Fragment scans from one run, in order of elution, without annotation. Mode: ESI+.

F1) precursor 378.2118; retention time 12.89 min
[361.2142,772],[360.2852,1000],[359.2637,331],[343.1940,117],[327.2653,115],[320.2324,116],[317.8742,206],[311.3187,108],[290.3484,90],[289.3143,86],[248.1065,412],[231.0793,95],[157.1430,419],[155.1636,201],[141.0805,390],[139.0226,213],[137.1803,157],[123.1020,392],[113.1396,638],[111.1220,201],[101.0692,291],[99.1327,914]

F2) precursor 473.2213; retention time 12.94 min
[473.2217,971],[417.2557,425],[417.1590,759],[387.1473,38],[361.1929,1000],[361.0963,190],[331.0845,21],[305.1305,105],[305.0339,66],[229.0025,101],[225.0684,16],[215.0835,28],[210.9921,60],[177.7941,11],[167.8112,11],[165.0313,166],[159.0198,21],[147.1174,47],[147.0208,205],[123.0801,13],[123.0418,21],[117.0101,104]

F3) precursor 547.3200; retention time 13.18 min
[530.4478,365],[529.3381,1000],[512.2628,66],[511.3819,76],[503.3840,50],[501.4653,71],[489.3548,114],[487.3031,156],[473.4692,101],[471.3810,59],[459.4014,94],[433.2394,40],[417.2946,170],[339.2912,43],[321.2756,39],[311.2325,122],[265.2556,308],[237.1577,131],[209.1954,180],[135.0643,106],[123.1416,47],[121.1529,54]

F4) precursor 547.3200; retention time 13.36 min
[538.1643,46],[530.4145,487],[529.4555,796],[528.6001,149],[512.3646,87],[511.1741,73],[503.1744,59],[501.4923,56],[489.3294,111],[487.3092,117],[485.4432,48],[471.2832,59],[459.4052,94],[417.2679,192],[339.2953,262],[311.2438,1000],[309.2354,52],[303.2568,50],[293.2371,53],[265.2301,44],[209.2164,72],[135.1007,67]

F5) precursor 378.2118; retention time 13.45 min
[361.3108,813],[360.2912,1000],[359.4422,381],[343.1797,322],[342.1978,112],[332.3340,239],[318.1167,265],[289.2473,212],[248.0774,740],[183.2057,96],[171.2120,228],[157.1253,609],[142.1469,153],[141.1534,358],[137.1429,185],[131.0789,142],[125.1385,109],[123.1047,442],[115.1473,700],[109.1009,138],[99.0819,962],[85.0583,120]

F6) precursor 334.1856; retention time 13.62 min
[317.0741,1000],[316.1928,836],[299.2604,61],[288.2563,64],[276.1685,102],[249.0794,62],[241.2188,74],[204.2348,89],[171.0411,358],[169.0839,329],[167.1577,75],[157.1399,126],[155.1272,82],[148.9919,144],[131.0630,110],[123.1504,130],[115.0725,193],[113.1469,139],[109.0787,116],[101.1351,222],[99.1057,224],[97.0531,164]

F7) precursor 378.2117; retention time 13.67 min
[361.2418,716],[360.3758,1000],[359.4301,195],[343.2341,229],[342.2795,154],[320.3020,82],[318.2166,331],[290.3615,182],[248.2318,345],[231.1801,117],[171.1897,113],[157.0660,468],[155.1357,127],[142.1349,155],[141.0935,261],[123.0344,265],[115.1016,488],[113.1125,450],[111.1389,219],[101.0712,176],[99.0481,683],[97.1163,461]

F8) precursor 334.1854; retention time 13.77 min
[317.2296,1000],[316.2589,630],[299.2910,140],[298.3622,150],[292.2088,72],[288.2593,102],[274.1943,293],[271.2608,89],[270.1977,114],[259.2575,65],[257.2632,96],[229.1872,93],[218.2694,71],[171.1822,218],[169.0427,246],[167.1210,139],[149.0489,194],[113.1040,147],[111.0272,87],[109.1357,219],[101.0746,292],[97.0774,446]

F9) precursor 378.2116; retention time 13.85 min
[361.2964,922],[360.3788,878],[359.6950,206],[343.3128,97],[332.3968,96],[320.2829,182],[311.2368,98],[248.2592,477],[231.2378,112],[201.1859,143],[171.1710,80],[157.1134,527],[141.1465,347],[139.1706,130],[137.1801,207],[123.1377,273],[115.1422,328],[113.1412,437],[109.1354,82],[99.1257,1000],[97.0856,484],[86.9857,97]

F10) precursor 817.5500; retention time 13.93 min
[800.6216,708],[799.6553,1000],[782.6797,210],[761.5601,345],[759.5736,266],[757.5249,506],[756.8191,199],[732.3024,193],[729.5526,471],[687.4426,953],[631.5842,195],[613.4556,260],[601.4927,222],[573.4884,279],[571.3938,239],[557.2928,201],[515.4097,205],[499.4656,209],[471.3937,218],[433.3314,320],[283.0361,236],[219.2022,993]

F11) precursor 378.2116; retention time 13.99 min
[361.3092,737],[360.4073,1000],[343.2633,216],[332.3696,95],[322.1693,98],[319.9653,145],[318.1140,92],[248.8135,92],[248.0396,386],[231.2804,118],[157.1614,279],[155.1520,168],[153.1667,129],[139.0817,104],[128.8996,97],[123.0893,398],[115.1128,354],[111.0227,271],[101.1148,290],[99.0914,557],[97.1274,444],[85.1202,138]

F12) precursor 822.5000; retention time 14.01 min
[804.6338,29],[766.5208,327],[765.5208,54],[763.7017,21],[762.6169,11],[710.4117,11],[692.3214,10],[604.3416,419],[601.4674,24],[588.4161,48],[586.3568,1000],[548.3529,23],[386.1373,174],[382.1135,102],[370.2614,27],[368.1143,248],[330.0870,11],[325.1305,81],[282.1707,19],[270.1967,35],[257.1161,20],[241.0816,21]

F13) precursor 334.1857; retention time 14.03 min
[316.1919,584],[308.3843,305],[171.1558,295],[154.1718,373],[147.8170,282],[138.9534,281],[131.0703,530],[122.8947,267],[120.0885,403],[119.0858,375],[115.0752,947],[113.0598,679],[109.0651,411],[108.0247,275],[101.0596,590],[99.0436,749],[97.0644,1000]

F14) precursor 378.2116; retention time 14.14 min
[361.1530,790],[360.2628,1000],[359.4286,271],[336.1616,137],[318.1058,444],[317.2718,129],[293.1385,151],[248.1275,454],[219.1130,134],[157.1154,413],[155.1828,174],[142.0871,218],[141.1050,483],[137.0275,198],[123.1426,449],[115.1235,925],[113.0279,491],[111.1267,364],[109.1458,186],[101.1259,353],[99.0647,606],[97.0132,540]

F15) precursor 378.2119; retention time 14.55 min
[361.2489,690],[360.2620,1000],[359.2185,168],[343.3029,189],[320.2437,155],[318.1387,137],[290.3342,117],[248.1006,216],[231.0079,95],[157.0665,260],[155.1649,178],[153.1502,126],[151.1349,86],[141.1676,176],[137.1622,97],[125.1388,96],[123.0605,382],[115.1285,448],[111.0983,202],[101.1163,292],[99.0774,581],[85.1223,145]

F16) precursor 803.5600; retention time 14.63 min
[786.5369,435],[785.6523,224],[784.7542,97],[784.0995,31],[745.6552,26],[743.5655,55],[730.3729,101],[729.3112,69],[716.5327,84],[715.5101,160],[689.4623,34],[673.4729,91],[618.4167,34],[617.3825,61],[561.3488,44],[559.2670,29],[221.1034,198],[220.1304,756],[219.1585,1000],[204.1519,59],[203.2020,41],[183.9524,26]

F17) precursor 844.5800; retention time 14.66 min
[826.8299,862],[826.1134,1000],[809.7009,444],[808.1902,404],[786.5350,685],[785.5548,733],[784.6267,600],[768.5814,356],[756.5287,405],[743.5959,495],[741.7053,504],[724.3951,549],[722.2339,393],[714.6540,592],[703.8483,346],[626.2713,378],[621.4269,382],[600.4537,340],[584.5020,375],[520.4899,423],[483.2836,399],[222.0413,422]

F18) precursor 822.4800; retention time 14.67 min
[805.6323,33],[804.5874,61],[803.7108,34],[786.4221,21],[766.5048,110],[764.4950,33],[763.6266,76],[762.6078,87],[734.4913,23],[702.5794,28],[692.5230,46],[690.3256,24],[605.3779,23],[604.3408,1000],[563.3370,24],[549.5106,43],[518.3839,102],[494.4241,40],[483.4120,30],[386.2279,85],[370.2714,32],[300.0945,23]

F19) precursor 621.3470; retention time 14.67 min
[621.3478,1000],[565.2883,14],[509.1856,39],[453.1235,21],[433.1541,14],[415.1799,277],[351.2087,14],[337.1929,73],[335.1771,12],[295.1459,17],[285.1616,17],[281.1302,31],[279.1146,24],[271.2058,23],[239.0834,123],[229.0990,96],[225.0677,145],[223.0519,20],[215.1436,11],[173.0362,14],[161.0963,22],[149.0364,11]

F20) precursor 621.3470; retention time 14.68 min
[621.3456,754],[603.4155,56],[602.5956,25],[565.2547,566],[561.3396,25],[509.1998,152],[491.2937,24],[433.2505,27],[415.1740,1000],[351.1926,37],[337.1561,123],[335.1253,74],[295.1408,36],[281.0489,49],[271.2030,52],[241.1806,31],[239.0390,157],[229.1070,104],[225.0436,162],[215.1404,23],[173.0051,42],[161.0751,65]

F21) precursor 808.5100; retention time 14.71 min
[808.5157,1000],[807.0047,16],[590.3478,98],[589.3453,480],[588.3419,195],[372.1800,52],[371.1772,457],[370.1743,635],[242.1601,81],[241.1569,165],[220.1781,89],[219.1748,165],[153.0108,20],[152.0070,286]

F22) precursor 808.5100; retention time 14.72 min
[808.4995,423],[590.3057,189],[589.3866,1000],[588.4661,417],[372.1788,35],[371.1689,338],[370.2200,452],[242.2023,44],[241.2059,91],[219.2324,11]

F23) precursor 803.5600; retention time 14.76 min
[374.2307,35],[317.1717,36],[221.1813,183],[220.1776,729],[219.1744,1000]

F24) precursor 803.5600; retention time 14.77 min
[786.6066,368],[785.8661,129],[784.8482,57],[730.5333,96],[729.7280,46],[715.6017,11],[674.5161,14],[618.1194,15],[562.3641,24],[561.4719,17],[560.6968,13],[506.2714,20],[505.2593,15],[221.1509,185],[220.1685,789],[219.2066,1000],[205.2404,17],[204.1709,46],[203.1860,68]

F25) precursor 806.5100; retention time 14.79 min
[589.3235,14],[588.3954,1000],[370.1659,522],[241.1628,85],[219.2305,14]

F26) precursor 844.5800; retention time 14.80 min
[827.6022,469],[826.6264,1000],[808.4368,242],[800.3255,247],[784.6076,298],[770.8297,348],[768.8045,313],[760.0771,276],[759.1329,339],[743.9217,228],[743.2581,331],[724.7001,520],[714.5623,220],[645.4635,232],[590.4276,302],[549.5745,315],[499.2810,240],[483.5430,642],[455.2371,293],[448.3521,366],[349.2494,349],[222.1548,310]

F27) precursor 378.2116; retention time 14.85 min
[361.1698,556],[360.3389,1000],[343.2772,118],[327.1791,112],[320.1448,124],[318.1096,148],[311.2610,133],[293.1402,116],[248.1305,125],[231.1645,143],[159.1555,161],[157.0381,444],[155.1277,175],[137.1560,131],[123.0395,330],[114.9965,546],[113.1330,483],[101.1088,159],[99.0579,715],[97.1080,478],[95.0832,196],[85.0335,164]

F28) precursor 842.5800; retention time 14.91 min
[825.6448,643],[824.6024,1000],[798.1085,336],[784.4709,286],[782.5919,488],[757.5978,232],[721.5384,282],[712.3981,368],[679.5040,280],[676.4571,251],[664.4653,283],[657.6884,299],[624.4095,273],[598.4821,236],[597.3578,213],[596.5909,223],[582.5338,378],[564.4703,262],[485.2600,330],[453.2107,263],[363.4008,215],[291.2079,272]

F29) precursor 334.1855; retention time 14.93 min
[317.1621,1000],[316.1311,567],[299.3108,92],[298.2755,128],[290.3335,101],[275.2037,125],[271.1949,101],[267.1134,139],[204.1921,113],[171.1607,269],[169.1053,289],[167.0504,124],[157.1425,184],[149.1112,178],[141.1374,107],[139.0733,165],[127.0668,116],[123.1629,115],[115.1465,176],[113.1445,217],[111.1394,170],[99.1232,211]

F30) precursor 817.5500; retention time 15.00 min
[774.4200,88],[690.1627,100],[600.7190,101],[576.7540,95],[554.4248,105],[547.3020,90],[477.4500,82],[429.8786,98],[368.9072,116],[349.7804,112],[221.1136,96],[219.1745,1000],[195.0991,207],[184.0740,209],[181.0854,106],[179.1055,165],[150.9808,83],[145.9414,90],[133.0871,110],[123.0416,193],[100.0431,86],[98.0591,88]

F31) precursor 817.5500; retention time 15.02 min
[800.7688,92],[799.5966,166],[798.8941,54],[759.5319,63],[757.4774,99],[744.4237,494],[743.4185,94],[729.3770,53],[688.4097,169],[687.3777,121],[673.3846,32],[632.4237,62],[627.3369,40],[576.2350,45],[557.2806,33],[513.2791,32],[499.2894,49],[441.3631,31],[235.0127,37],[219.1252,1000],[203.0980,77],[179.0895,60]

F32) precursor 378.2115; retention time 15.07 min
[361.2458,301],[360.3120,1000],[359.2463,114],[342.1853,95],[327.2355,101],[318.2109,238],[248.2722,389],[159.1717,91],[157.0215,235],[155.1722,92],[142.1255,131],[141.1120,297],[139.0861,146],[137.1744,79],[124.0247,91],[123.0765,169],[115.1290,411],[113.1120,306],[111.1166,291],[101.1162,205],[99.0940,570],[95.1297,119]

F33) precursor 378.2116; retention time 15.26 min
[361.2685,924],[360.3690,1000],[359.3549,354],[343.2612,152],[334.2273,158],[332.2896,138],[318.2809,203],[311.2831,159],[290.2927,154],[248.1370,297],[231.1747,156],[157.1796,455],[151.1599,200],[141.1387,277],[123.0793,356],[115.0678,543],[113.0911,469],[111.1481,217],[101.0657,254],[99.0449,835],[97.0898,614],[95.0823,269]

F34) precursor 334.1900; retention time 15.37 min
[316.2306,318],[316.1889,833],[298.8081,258],[274.1790,459],[246.7573,284],[169.0861,962],[131.0707,683],[127.0755,362],[123.0809,475],[116.0745,302],[115.0752,507],[113.0593,746],[101.0600,936],[99.0440,709],[97.0644,1000]

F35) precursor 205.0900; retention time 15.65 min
[190.0500,15],[180.9413,21],[177.9392,20],[177.2190,224],[169.1960,24],[164.0548,14],[163.1734,200],[161.2017,68],[149.1080,1000],[147.1525,109],[145.0997,43],[144.1452,83],[133.1506,56],[121.0197,84],[117.0982,23],[104.0544,50],[91.0580,19]

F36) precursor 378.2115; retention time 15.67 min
[361.3098,656],[360.2617,1000],[359.2565,184],[343.2456,198],[342.3375,186],[319.2879,132],[318.3239,168],[295.1722,121],[248.2234,431],[231.1636,132],[157.0572,407],[142.1321,140],[141.1685,434],[137.0331,136],[125.0975,162],[123.1337,432],[115.1347,577],[113.1443,410],[111.0314,497],[99.0871,696],[97.0860,501],[85.1113,150]

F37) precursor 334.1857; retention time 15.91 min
[317.7778,95],[317.1496,1000],[316.3273,675],[299.1694,309],[298.3162,110],[274.0948,195],[203.1872,90],[181.1451,140],[171.1052,385],[169.0461,472],[167.1046,170],[157.1609,155],[148.9555,347],[131.0505,104],[125.1209,101],[123.1019,190],[115.0049,210],[113.0780,198],[111.1522,106],[101.0952,208],[99.1264,223],[97.0698,295]

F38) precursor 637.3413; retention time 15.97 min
[637.3459,1000],[605.3156,7],[581.2397,39],[525.1771,16],[449.1319,36],[432.1799,11],[431.1754,385],[417.1602,11],[385.2147,37],[375.1130,58],[367.2043,153],[355.2041,7],[353.1886,16],[337.1934,56],[315.1367,9],[311.1415,96],[297.1253,11],[293.1308,13],[281.1306,46],[255.0787,20],[243.0187,11],[225.0680,7]

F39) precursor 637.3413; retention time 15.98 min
[619.3583,14],[605.3692,18],[581.2842,163],[525.1885,17],[449.1294,35],[431.8557,33],[431.1747,1000],[417.1758,38],[385.2509,48],[375.1417,431],[371.2240,13],[367.2188,123],[355.2556,12],[353.2203,56],[337.2013,48],[319.0598,31],[315.1326,21],[311.1361,54],[297.1878,20],[281.1076,37],[255.0600,13],[225.0515,12]

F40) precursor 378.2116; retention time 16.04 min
[361.1545,632],[360.2896,1000],[359.2516,343],[343.2984,180],[336.2193,196],[331.1775,94],[318.2737,157],[315.2401,149],[248.1867,653],[231.2054,156],[195.1771,124],[171.1960,131],[159.1616,109],[157.1653,358],[155.1507,222],[141.1489,378],[137.1068,120],[113.1174,372],[101.0047,260],[99.0881,612],[97.0637,456],[81.1172,98]

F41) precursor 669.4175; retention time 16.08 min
[652.5204,125],[651.5180,436],[633.2232,137],[625.3657,144],[613.3795,126],[611.3739,1000],[609.3142,208],[595.3599,153],[581.3474,256],[539.3616,357],[467.3313,124],[465.3937,124],[455.0136,140],[439.1055,132],[425.2915,144],[423.2449,116],[367.1932,162],[365.1004,173],[309.2399,253],[308.1869,159],[295.1796,137],[267.1334,115]

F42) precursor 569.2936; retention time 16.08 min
[513.2321,146],[457.1694,1000],[401.1073,193]

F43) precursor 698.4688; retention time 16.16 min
[639.4557,212],[638.4525,392],[515.4630,491],[514.4595,1000],[492.4780,27],[475.4700,16],[474.4672,25],[146.9819,191]

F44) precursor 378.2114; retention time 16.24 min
[361.2619,640],[360.3237,1000],[343.3073,170],[336.4075,95],[318.2371,252],[301.2925,119],[290.7055,111],[287.2154,106],[248.2576,378],[247.2464,88],[231.1594,102],[191.1938,119],[171.2060,98],[157.0930,336],[142.1543,104],[141.1863,252],[131.1443,86],[123.1462,301],[113.1050,412],[109.1044,110],[99.1293,581],[97.0816,369]

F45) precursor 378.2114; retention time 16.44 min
[361.2625,1000],[343.4181,283],[342.2896,224],[321.1913,122],[320.0446,280],[318.2154,294],[295.3027,147],[290.2848,218],[248.1944,537],[231.1133,325],[157.1612,428],[150.1852,117],[137.1476,157],[131.1269,192],[123.0803,291],[115.1503,646],[113.0929,813],[111.1094,426],[101.0302,405],[99.0569,889],[97.0681,676],[85.1077,189]

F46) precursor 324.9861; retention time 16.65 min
[307.2676,1000],[306.1733,141],[293.3513,94],[289.2825,165],[281.2600,55],[267.0264,189],[265.2268,124],[261.2632,92],[251.1205,47],[247.1508,77],[237.1630,135],[227.1527,85],[226.1172,46],[225.2710,73],[219.1889,51],[211.1939,85],[209.2656,96],[193.2469,57],[179.2132,95],[163.1677,44],[137.1490,77],[111.1227,81]

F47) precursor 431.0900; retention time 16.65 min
[431.0858,103],[361.0262,1000],[360.0290,457],[359.0287,272],[344.9960,38],[343.0156,984],[342.0182,471],[341.0178,278],[326.9842,83],[325.9867,36],[324.9872,26],[311.2941,19],[227.0392,43],[226.0426,32],[225.0430,67],[169.0515,25],[168.0550,14],[167.0554,79],[151.0416,134],[150.0439,71],[149.0449,472],[147.0655,85]

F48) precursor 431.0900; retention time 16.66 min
[360.9835,232],[359.9897,88],[358.9986,42],[343.0179,1000],[342.0581,365],[341.0576,225],[311.3284,11]

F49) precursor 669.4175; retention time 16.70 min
[612.3713,187],[611.3629,229],[571.4717,149],[556.3029,419],[555.3025,971],[549.4876,135],[500.2428,555],[499.2395,1000],[478.0926,62],[477.7430,54],[419.2022,55],[400.7584,80],[375.6670,76],[323.7464,61],[297.8447,60],[271.7554,65],[181.0827,80],[123.0412,120],[108.0953,51]

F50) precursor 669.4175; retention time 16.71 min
[652.5446,31],[651.5273,123],[625.4542,28],[612.3779,117],[611.3568,1000],[609.3739,41],[593.4733,34],[581.2806,25],[572.5543,37],[571.4689,342],[550.6123,38],[549.5271,66],[545.5184,35],[544.2994,27],[539.2749,165],[537.4235,25],[495.3865,36],[367.1664,26],[351.3104,28],[325.1742,25],[311.2303,40],[295.0626,33]

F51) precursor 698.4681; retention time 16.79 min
[664.5712,54],[646.1736,53],[611.3647,261],[557.8235,55],[555.3033,845],[499.2397,1000],[499.0794,53],[495.5448,56],[482.1006,51],[442.3177,58],[421.9854,51],[390.4297,56],[365.0698,69],[352.1073,61],[340.9966,64],[245.0842,57],[193.0947,50],[174.0948,56],[149.1923,52],[120.8638,70],[98.0346,53]

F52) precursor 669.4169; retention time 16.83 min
[652.6205,87],[651.7120,105],[650.8168,43],[611.4636,1000],[605.5919,55],[595.4008,43],[571.5756,154],[544.5571,46],[539.3409,41],[521.3641,39],[497.3981,57],[481.5762,48],[425.3458,32],[411.3273,32],[381.3256,41],[369.1203,35],[343.1584,32],[327.7057,38],[325.3169,64],[268.2572,30],[225.2231,29],[199.1953,33]

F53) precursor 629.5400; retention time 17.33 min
[396.3657,21],[395.3687,14],[344.2575,22],[343.3045,178],[342.3289,1000],[341.3956,901],[340.6786,38],[339.3977,20],[288.2746,12],[271.2461,16],[270.2470,64],[269.2768,59],[267.2499,11],[204.2002,26],[203.1906,37],[171.1597,12],[157.1159,11]

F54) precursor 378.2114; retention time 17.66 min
[361.2499,684],[360.3014,1000],[359.3319,146],[343.2796,182],[336.3700,207],[293.2231,165],[248.1210,493],[231.1004,176],[220.1954,113],[159.1318,109],[157.1133,364],[151.1248,105],[142.1889,134],[141.1735,250],[139.1310,128],[137.0833,243],[131.1006,182],[123.0494,412],[115.0969,522],[113.1070,559],[101.1386,237],[97.1346,506]

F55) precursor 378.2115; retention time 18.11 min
[361.2464,525],[360.3427,1000],[359.1725,155],[343.3010,184],[318.3716,203],[290.2431,125],[289.2791,172],[262.1660,104],[248.1987,264],[169.1040,107],[157.0891,267],[155.1196,117],[142.0679,135],[141.1293,199],[125.1080,180],[123.1179,287],[115.1113,502],[113.1168,269],[111.1345,221],[101.1142,176],[98.9711,623],[97.0911,346]

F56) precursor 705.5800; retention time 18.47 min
[186.0776,103],[185.0768,266],[184.0733,1000],[124.9996,18]

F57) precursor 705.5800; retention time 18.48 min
[687.6134,108],[686.7199,43],[186.0942,84],[185.0861,267],[184.0757,1000]

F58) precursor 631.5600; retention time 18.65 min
[396.2933,21],[395.3410,13],[346.3045,27],[345.2761,19],[343.2734,122],[342.2993,1000],[341.3732,880],[273.2395,12],[272.2277,64],[271.2296,66],[205.2016,15]

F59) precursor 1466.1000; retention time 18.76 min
[1407.2152,33],[1406.2009,30],[917.7904,27],[916.8018,58],[915.7845,30],[818.7986,13],[748.7659,41],[747.6980,140],[746.6904,104],[734.6575,315],[733.6807,1000],[732.7328,802]

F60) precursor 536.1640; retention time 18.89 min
[503.1081,35],[415.0370,589],[399.0055,12],[359.0287,139],[355.0704,32],[344.9767,227],[341.0179,159],[326.9661,110],[299.0619,934],[297.0828,17],[283.0304,14],[281.0512,1000],[239.0951,53],[225.0431,45],[223.0638,125],[221.0844,154],[167.0554,95],[149.0449,580],[147.0657,96]

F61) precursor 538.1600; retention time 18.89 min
[417.0352,1000],[416.0369,182],[415.0360,131],[361.0261,196],[346.9738,278],[345.9769,94],[344.9763,140],[343.0156,214],[328.9634,146],[301.0591,933],[300.0621,418],[299.0620,850],[283.0486,999],[282.0516,481],[281.0513,899],[223.0671,117],[221.0841,206],[167.0555,160],[151.0415,273],[150.0438,122],[149.0449,977],[147.0660,160]

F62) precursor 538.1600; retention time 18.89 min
[521.8999,28],[521.1667,1000],[520.3867,179],[519.5500,20],[505.1646,441],[504.2385,55],[301.0609,35],[300.0166,18],[298.9839,32],[283.0461,124],[282.0916,53],[281.0500,92]

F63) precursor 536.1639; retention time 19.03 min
[503.1079,29],[415.0368,562],[359.0287,149],[355.0687,31],[344.9765,231],[341.0177,160],[326.9659,112],[299.0618,904],[297.0825,13],[283.0314,11],[281.0511,1000],[239.0951,60],[225.0426,41],[223.0637,133],[221.0843,154],[207.0327,13],[167.0553,107],[149.0448,592],[147.0656,107]

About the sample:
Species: Homo sapiens
MS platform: LTQ Orbitrap Velos
Sample: material: hepatocarcinoma cell line cells; time: 0 h; treatment: Ebola virus infection; method: lipidomics LC-MS/MS positive mode, LTQ Orbitrap Velos; extract: chloroform/methanol lipid phase (MPLEx)
Dataset: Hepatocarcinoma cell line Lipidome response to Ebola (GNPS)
